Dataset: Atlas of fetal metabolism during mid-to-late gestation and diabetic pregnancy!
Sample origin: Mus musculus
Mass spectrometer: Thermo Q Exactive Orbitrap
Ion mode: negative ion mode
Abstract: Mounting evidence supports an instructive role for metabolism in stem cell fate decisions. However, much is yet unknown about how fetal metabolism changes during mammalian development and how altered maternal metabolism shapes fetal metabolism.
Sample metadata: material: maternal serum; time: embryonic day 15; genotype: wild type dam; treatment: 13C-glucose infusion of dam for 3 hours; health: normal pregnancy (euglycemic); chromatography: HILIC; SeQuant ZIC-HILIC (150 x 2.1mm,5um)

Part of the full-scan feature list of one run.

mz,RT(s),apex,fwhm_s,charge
160.0962,277,2.1e5,32,-
264.1076,277,1.8e5,29,-
310.0952,277,1.6e5,41,-
130.0805,277,1.4e5,35,-
130.1056,277,8.9e4,19,-
200.1025,277,6.3e4,35,-
182.9958,277,3.7e4,159,-
173.9826,277,2.9e4,12,-
149.0437,280,3.5e5,22,-
89.0353,280,1.6e5,22,-
306.0565,280,1.4e5,16,-
308.0720,280,1.4e5,16,-
256.0661,280,9.6e4,22,-
334.0432,280,4.9e4,16,-
165.0305,280,3.8e4,32,-
236.0583,280,3.3e4,29,-
150.0156,280,2.8e4,22,-
217.0814,283,4.1e5,35,1
130.0692,283,2.2e5,29,-
220.0915,283,1.5e5,35,-
259.0671,283,1.1e5,22,-
236.9786,283,6.0e4,16,-
293.1091,283,5.0e4,16,-
130.0958,283,4.8e4,28,-
313.0334,283,3.6e4,16,-
132.0923,283,3.4e4,38,-
123.9004,283,1.7e4,19,-
181.0351,286,1.4e5,28,-
280.0772,286,1.3e5,22,1
176.0549,286,6.7e4,34,-
123.9870,286,6.5e4,22,-
200.0509,286,5.1e4,16,-
283.0870,286,4.9e4,16,-
444.1964,286,3.8e4,25,-
244.0310,286,3.5e4,19,-
352.0979,286,2.9e4,13,-
298.0765,286,2.9e4,22,-
265.1028,286,2.9e4,13,-
339.0122,286,2.8e4,13,-
267.0819,286,2.8e4,19,-
213.0114,286,2.8e4,22,-
161.0916,286,2.7e4,13,-
242.0504,286,2.6e4,19,-
355.0977,286,2.4e4,16,-
162.0756,286,2.0e4,22,-
273.0750,290,3.0e5,25,1
130.1244,290,1.7e5,16,-
179.0656,290,1.7e5,19,-
156.0115,290,1.7e5,25,-
201.1116,290,1.5e5,41,1
328.0980,290,1.1e5,13,-
373.0903,290,1.0e5,22,-
316.1151,290,9.6e4,44,-
300.1186,290,9.5e4,28,-
236.0511,290,6.8e4,25,-
112.0217,290,6.6e4,25,-
124.9824,290,6.1e4,19,-
339.9255,290,6.0e4,19,-
130.0764,290,5.1e4,35,-
101.9792,290,5.1e4,19,-
251.0306,290,4.8e4,22,-
311.0986,290,3.4e4,32,-
184.9511,290,3.0e4,37,-
357.9361,290,2.7e4,16,-
100.0513,290,2.7e4,25,-
239.9861,290,2.1e4,16,-
341.1183,293,1.0e5,25,1
379.1105,293,6.5e4,22,-
157.0149,293,5.1e4,22,-
253.0768,293,5.0e4,22,-
162.9383,293,4.0e4,13,-
148.9686,293,2.8e4,13,-
134.0807,293,2.7e4,22,-
283.1321,293,2.7e4,22,-
158.0181,293,2.4e4,13,-
190.0810,296,1.3e5,25,1
153.0288,296,7.8e4,25,-
183.0262,296,5.8e4,19,-
188.0347,296,5.5e4,19,-
233.0199,296,4.6e4,16,-
100.0387,296,3.6e4,40,-
148.0360,296,2.8e4,13,-
236.9518,296,2.7e4,25,-
169.0604,296,2.6e4,19,-
189.0864,296,2.3e4,22,-
182.9492,296,1.7e4,22,-
144.0285,299,5.3e5,22,1
235.9522,299,2.8e5,28,-
126.0180,299,2.2e5,22,1
269.0403,299,1.8e5,19,-
266.0618,299,1.6e5,19,-
150.0378,299,1.5e5,22,-
317.0990,299,1.3e5,28,-
209.0400,299,8.2e4,22,-
347.1380,299,6.2e4,25,-
231.0220,299,4.8e4,16,-
260.1128,299,4.5e4,28,-
218.0444,299,4.5e4,28,-
225.0752,299,3.8e4,22,-
204.9798,299,3.8e4,15,-
272.0489,299,3.5e4,22,-
127.0496,299,3.3e4,28,-
406.1962,299,3.2e4,13,-
276.9303,299,3.2e4,34,-
131.0081,299,2.9e4,22,-
207.0244,299,2.7e4,16,-
94.9545,299,2.0e4,25,-
174.0585,299,2.0e4,12,-
253.0487,299,1.9e4,19,-
206.0443,302,2.9e5,25,1
320.1599,302,2.8e5,19,1
288.0589,302,1.7e5,15,-
216.0975,302,1.5e5,22,1
278.1232,302,1.5e5,34,1
203.0660,302,1.4e5,19,-
284.1433,302,9.4e4,31,-
279.0932,302,9.2e4,15,-
524.2486,302,5.4e4,12,-
495.1167,302,4.3e4,22,-
265.0559,302,4.0e4,12,-
203.0052,302,3.9e4,25,-
148.0221,302,3.8e4,25,-
267.0722,302,3.4e4,28,-
225.0631,305,3.1e5,16,1
414.1685,305,2.0e5,16,1
305.0688,305,1.3e5,25,-
283.0770,305,1.3e5,16,-
429.1523,305,1.2e5,16,-
140.9846,305,1.1e5,22,-
407.1704,305,9.7e4,13,-
236.0034,305,9.6e4,37,-
116.0488,305,7.2e4,28,-
176.0007,305,6.7e4,18,-
203.0909,305,6.5e4,22,-
284.0611,305,6.3e4,16,-
203.1582,305,5.3e4,15,-
182.0112,305,4.9e4,22,-
340.1284,305,4.8e4,15,-
230.1021,305,4.8e4,34,-
241.0372,305,4.8e4,16,-
182.0555,305,4.5e4,12,-
139.0053,305,4.1e4,19,-
137.0227,305,4.0e4,25,-
204.0785,305,3.9e4,22,-
329.1016,305,3.7e4,38,-
142.0645,305,3.6e4,22,-
253.0302,305,3.4e4,34,-
372.9690,305,3.1e4,19,-
193.0339,305,3.0e4,47,-
146.0632,305,2.9e4,16,-
134.0264,305,2.4e4,12,-
373.0011,308,3.4e5,15,-
254.0141,308,2.9e5,15,-
298.9551,308,1.7e5,12,-
387.1156,308,1.7e5,15,-
284.0140,308,1.6e5,12,-
313.0698,308,1.4e5,12,-
406.0888,308,1.4e5,12,-
223.0720,308,1.4e5,28,-
142.9904,308,1.1e5,18,-
380.9870,308,9.8e4,15,-
124.9738,308,9.4e4,24,-
154.0492,308,8.1e4,25,-
79.9553,308,7.6e4,15,-
329.0644,308,6.7e4,12,-
336.0776,308,6.2e4,33,-
262.0319,308,3.6e4,12,-
389.1219,308,3.1e4,12,-
256.0929,308,2.9e4,47,-
164.0461,308,2.5e4,19,-
221.0651,311,3.7e5,28,-
136.0387,311,3.6e5,28,1
227.0855,311,2.0e5,28,-
425.1077,311,1.7e5,15,-
130.0493,311,1.3e5,34,-
344.0734,311,1.2e5,15,-
145.0602,311,9.6e4,31,-
346.0798,311,8.9e4,12,-
203.1116,311,7.3e4,28,-
442.1130,311,7.2e4,12,-
421.1098,311,7.0e4,18,-
315.0376,311,6.4e4,15,-
416.1419,311,6.2e4,12,-
403.1103,311,6.0e4,21,-
346.0891,311,5.6e4,18,-
516.1587,311,5.1e4,18,-
337.0794,311,4.7e4,15,-
152.0299,311,3.4e4,19,-
422.1136,311,3.3e4,15,-
368.0682,311,2.6e4,12,-
424.1200,311,2.5e4,12,-
110.0231,311,2.1e4,90,-
126.9033,314,3.9e5,18,-
102.0544,314,2.5e5,46,-
80.9727,314,2.3e5,12,-
347.0165,314,2.2e5,24,-
389.0837,314,2.0e5,21,-
389.0475,314,2.0e5,36,-
224.0753,314,1.8e5,24,-
222.0684,314,1.7e5,28,-
